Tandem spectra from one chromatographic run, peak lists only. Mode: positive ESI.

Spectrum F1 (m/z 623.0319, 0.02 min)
289.9428 5, 331.9534 10, 351.9594 7, 353.9563 4, 393.9712 17, 413.9768 12, 415.9730 12, 455.9865 18, 457.9826 6, 475.9932 19, 477.9892 37, 478.9859 5, 540.0059 97, 541.0083 13, 558.0168 29, 623.0317 100

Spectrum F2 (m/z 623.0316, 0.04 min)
289.9434 5, 329.9579 4, 331.9537 9, 351.9599 9, 353.9555 4, 393.9697 18, 413.9764 13, 415.9715 10, 455.9874 15, 457.9834 5, 475.9922 20, 477.9891 35, 478.9861 4, 540.0063 91, 541.0096 10, 558.0169 31, 559.0176 4, 623.0317 100

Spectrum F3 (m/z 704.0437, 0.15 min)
362.9898 6, 582.0183 8, 602.0303 13, 603.0148 6, 622.0327 7, 644.0122 100, 645.0010 16, 657.9849 5, 686.0040 8

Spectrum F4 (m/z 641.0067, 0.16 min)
327.9544 14, 540.0001 14, 602.0239 100, 603.0289 39

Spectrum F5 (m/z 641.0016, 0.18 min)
283.0013 12, 395.0442 13, 528.6126 12, 602.0182 100, 603.0302 12, 622.0373 13

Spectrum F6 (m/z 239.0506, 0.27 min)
101.0225 11, 118.0448 9, 118.9870 11, 119.0313 16, 136.0558 38, 137.0426 26, 139.0401 9, 143.0387 13, 155.0067 78, 156.0075 8, 157.0058 16, 161.0544 27, 162.0343 13, 179.0625 100, 180.0268 8, 180.0609 24, 181.0575 8, 199.0216 8

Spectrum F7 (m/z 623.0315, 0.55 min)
289.9424 4, 331.9540 10, 351.9589 6, 393.9695 17, 395.9664 4, 413.9765 11, 415.9723 11, 455.9872 18, 457.9827 5, 475.9926 17, 477.9898 34, 478.9861 5, 540.0059 92, 541.0082 10, 558.0162 32, 623.0319 100

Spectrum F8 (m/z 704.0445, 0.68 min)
413.9168 6, 477.9843 8, 582.0227 8, 602.0203 16, 644.0107 100, 645.0217 13, 655.9548 5

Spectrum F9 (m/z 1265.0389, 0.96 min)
162.0469 4, 622.0289 15, 644.0109 100, 645.0204 16

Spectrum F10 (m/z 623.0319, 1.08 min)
289.9417 7, 331.9542 12, 351.9590 7, 353.9554 4, 393.9711 18, 395.9656 4, 413.9767 12, 415.9727 11, 455.9875 17, 457.9805 6, 475.9925 21, 477.9893 37, 478.9879 4, 540.0062 98, 541.0070 10, 558.0179 30, 623.0321 100

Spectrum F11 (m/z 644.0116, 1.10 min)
298.9230 6, 455.9909 8, 582.0308 7, 602.0271 32, 644.0098 100

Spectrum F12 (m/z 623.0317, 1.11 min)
287.9490 4, 289.9442 5, 331.9543 10, 351.9604 7, 353.9546 4, 393.9698 20, 413.9773 13, 415.9707 11, 455.9875 19, 457.9856 6, 475.9935 20, 477.9896 35, 478.9895 4, 540.0070 84, 541.0073 11, 558.0154 30, 559.0221 5, 623.0321 100

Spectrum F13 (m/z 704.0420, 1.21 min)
544.8963 5, 586.8742 5, 602.0267 34, 622.0355 13, 623.0202 5, 644.0105 100, 645.0092 12, 685.9791 10, 699.0031 5

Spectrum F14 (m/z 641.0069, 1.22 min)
305.2629 22, 466.7823 24, 582.0120 38, 602.0242 100, 603.0235 28

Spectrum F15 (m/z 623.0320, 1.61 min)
287.9481 4, 289.9428 6, 291.9370 4, 331.9531 11, 351.9601 8, 393.9699 18, 413.9755 13, 415.9717 10, 455.9872 14, 457.9838 5, 475.9945 20, 477.9886 35, 478.9883 5, 540.0062 90, 541.0092 11, 558.0165 31, 623.0328 100

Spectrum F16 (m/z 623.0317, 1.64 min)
269.9377 4, 289.9424 6, 331.9539 10, 351.9593 8, 353.9570 4, 393.9703 18, 413.9759 14, 415.9728 12, 455.9865 18, 457.9837 5, 475.9925 22, 477.9902 33, 478.9902 4, 540.0063 93, 541.0082 10, 558.0161 34, 559.0179 4, 623.0320 100

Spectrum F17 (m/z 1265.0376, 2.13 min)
622.0316 12, 644.0118 100, 645.0142 17

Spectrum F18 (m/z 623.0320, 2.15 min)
289.9421 5, 331.9534 10, 351.9580 7, 393.9700 19, 413.9773 13, 415.9718 12, 455.9880 18, 457.9843 6, 475.9937 20, 477.9892 36, 478.9926 4, 540.0065 95, 541.0104 12, 558.0168 32, 623.0328 100

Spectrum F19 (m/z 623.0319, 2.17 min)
289.9438 5, 290.9293 5, 331.9535 11, 351.9608 7, 353.9572 4, 393.9712 20, 413.9754 13, 415.9720 12, 455.9883 17, 457.9830 6, 475.9940 19, 477.9903 35, 540.0064 93, 541.0085 11, 558.0170 32, 559.0189 4, 623.0327 100

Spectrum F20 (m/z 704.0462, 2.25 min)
518.0015 4, 602.0241 11, 603.0290 5, 644.0119 100, 645.0116 15, 685.9709 4

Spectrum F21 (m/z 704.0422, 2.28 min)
582.0172 4, 602.0129 11, 622.0306 5, 644.0104 100, 645.0157 17, 657.9831 5

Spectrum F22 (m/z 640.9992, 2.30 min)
582.0130 16, 602.0208 100, 603.0359 22, 622.0286 31

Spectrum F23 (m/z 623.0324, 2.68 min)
287.9462 4, 289.9427 6, 331.9535 9, 351.9603 6, 353.9569 5, 373.9660 4, 393.9706 17, 413.9766 14, 415.9718 13, 455.9868 17, 457.9836 5, 475.9931 20, 477.9890 34, 540.0059 94, 541.0085 10, 558.0161 30, 559.0176 4, 623.0319 100

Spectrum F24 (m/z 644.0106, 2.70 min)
520.0001 5, 540.0089 6, 602.0195 12, 603.0278 12, 644.0074 100

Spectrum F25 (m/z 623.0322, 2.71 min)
289.9437 5, 331.9529 9, 351.9586 9, 353.9543 4, 373.9620 4, 393.9699 19, 413.9765 13, 415.9706 12, 455.9866 17, 457.9811 5, 475.9924 18, 477.9891 32, 540.0057 96, 541.0090 11, 558.0162 29, 559.0183 4, 623.0316 100

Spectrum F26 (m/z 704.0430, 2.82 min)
109.1028 5, 151.9834 4, 602.0314 5, 622.0243 9, 644.0131 100, 645.0092 12, 685.9626 6

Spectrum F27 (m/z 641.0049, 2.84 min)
427.3828 14, 520.0147 15, 540.0066 22, 580.0629 13, 598.8650 13, 602.0209 100, 603.0168 57

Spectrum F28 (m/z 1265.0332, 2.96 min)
182.0788 4, 622.0287 12, 644.0100 100, 645.0133 21, 646.0133 4

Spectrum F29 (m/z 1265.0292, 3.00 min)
622.0238 10, 644.0096 100, 645.0179 13

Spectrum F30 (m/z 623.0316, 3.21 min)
287.9495 4, 289.9430 4, 291.9388 4, 331.9528 8, 351.9592 7, 353.9549 4, 393.9712 18, 413.9769 12, 415.9719 11, 455.9872 16, 457.9833 4, 475.9946 17, 477.9887 31, 478.9875 4, 540.0062 91, 541.0103 11, 558.0167 28, 623.0322 100

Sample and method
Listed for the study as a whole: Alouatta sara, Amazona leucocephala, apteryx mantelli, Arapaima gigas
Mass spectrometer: maXis
Sample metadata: method: Kinetex Polar C18, qTOF maXis, positive mode; extract: methanol, 6x diluted
Project: FB-IIN-GNPS Bile acids animal extracts 88 pos
Accession: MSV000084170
